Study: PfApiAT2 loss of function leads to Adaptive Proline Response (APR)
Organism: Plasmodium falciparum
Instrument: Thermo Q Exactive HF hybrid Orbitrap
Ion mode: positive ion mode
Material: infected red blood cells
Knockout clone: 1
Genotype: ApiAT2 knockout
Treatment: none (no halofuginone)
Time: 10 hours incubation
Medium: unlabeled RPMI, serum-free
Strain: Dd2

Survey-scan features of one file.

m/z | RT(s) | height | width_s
489.234 | 117 | 4.4e5 | 3
370.295 | 117 | 2.7e5 | 4
164.107 | 117 | 2.6e5 | 3
120.056 | 117 | 8.0e5 | 1
341.350 | 117 | 6.9e5 | 3
678.686 | 117 | 6.0e5 | 3
256.227 | 117 | 5.6e5 | 5
75.073 | 117 | 3.0e5 | 3
352.356 | 117 | 2.8e5 | 3
292.284 | 117 | 2.6e5 | 2
408.307 | 118 | 2.3e6 | 2
75.074 | 118 | 9.9e5 | 3
245.174 | 118 | 9.0e5 | 3
272.222 | 118 | 4.8e5 | 5
75.185 | 118 | 4.4e5 | 2
266.172 | 118 | 3.3e5 | 3
303.304 | 118 | 2.8e5 | 3
208.169 | 118 | 3.1e6 | 3
387.192 | 118 | 3.1e6 | 3
209.153 | 118 | 2.5e6 | 3
191.143 | 118 | 1.6e6 | 3
193.159 | 118 | 1.4e6 | 3
211.169 | 118 | 1.4e6 | 4
173.132 | 118 | 1.2e6 | 3
299.138 | 118 | 1.1e6 | 6
409.174 | 118 | 9.8e5 | 3
84.584 | 118 | 7.6e5 | 4
181.158 | 118 | 7.5e5 | 3
175.148 | 118 | 7.4e5 | 4
250.177 | 118 | 6.7e5 | 3
227.164 | 118 | 5.6e5 | 3
221.175 | 118 | 4.7e5 | 3
238.216 | 118 | 3.9e5 | 2
724.526 | 118 | 3.7e5 | 2
170.154 | 118 | 3.6e5 | 4
356.279 | 118 | 3.5e5 | 3
723.659 | 118 | 3.2e5 | 2
358.307 | 118 | 3.0e5 | 3
266.211 | 118 | 3.6e5 | 3
120.056 | 118 | 1.8e6 | 2
312.325 | 118 | 1.1e6 | 3
163.148 | 118 | 7.6e5 | 3
673.659 | 118 | 7.1e5 | 3
324.325 | 118 | 3.2e5 | 3
387.179 | 119 | 6.3e5 | 3
269.174 | 119 | 3.4e5 | 8
478.197 | 119 | 2.0e6 | 4
647.644 | 119 | 8.4e5 | 2
325.118 | 119 | 8.0e5 | 6
247.226 | 119 | 3.6e5 | 3
542.249 | 119 | 8.3e5 | 3
367.335 | 120 | 9.2e5 | 3
271.107 | 120 | 3.7e5 | 2
350.326 | 120 | 1.1e6 | 3
192.138 | 120 | 6.3e5 | 2
308.294 | 120 | 4.0e5 | 6
419.144 | 120 | 2.5e5 | 4
376.318 | 120 | 1.2e6 | 3
347.315 | 120 | 6.0e5 | 2
331.165 | 120 | 4.7e5 | 6
390.313 | 120 | 3.5e5 | 3
399.394 | 120 | 2.7e5 | 2
280.263 | 121 | 2.6e6 | 3
256.117 | 121 | 1.8e6 | 3
333.299 | 121 | 1.0e6 | 3
212.201 | 121 | 9.5e5 | 3
364.341 | 121 | 6.9e5 | 2
329.149 | 121 | 6.6e5 | 6
595.255 | 121 | 5.0e5 | 3
448.186 | 121 | 3.6e5 | 3
395.363 | 121 | 3.4e5 | 3
287.139 | 121 | 3.1e5 | 3
327.264 | 121 | 3.1e5 | 3
263.237 | 121 | 2.9e5 | 3
144.982 | 121 | 2.7e5 | 10
224.091 | 121 | 1.5e6 | 2
374.302 | 121 | 9.9e5 | 3
359.159 | 121 | 3.6e5 | 3
532.355 | 121 | 2.5e5 | 4
152.070 | 121 | 6.0e5 | 6
184.097 | 121 | 3.9e5 | 2
278.247 | 122 | 5.1e5 | 4
228.232 | 122 | 4.7e5 | 3
151.096 | 122 | 4.3e5 | 5
100.076 | 122 | 4.0e5 | 6
343.128 | 122 | 3.3e5 | 4
343.164 | 122 | 3.2e5 | 4
308.258 | 122 | 3.1e5 | 2
99.044 | 122 | 3.0e5 | 14
335.294 | 122 | 2.9e5 | 3
254.247 | 122 | 2.5e5 | 3
256.263 | 122 | 3.1e6 | 2
336.310 | 122 | 2.7e6 | 2
249.206 | 122 | 8.9e5 | 2
361.175 | 122 | 5.2e5 | 3
393.165 | 122 | 4.3e5 | 3
285.123 | 122 | 4.2e5 | 5
113.060 | 122 | 3.7e5 | 7
283.153 | 122 | 3.4e5 | 6
327.133 | 122 | 3.1e5 | 3
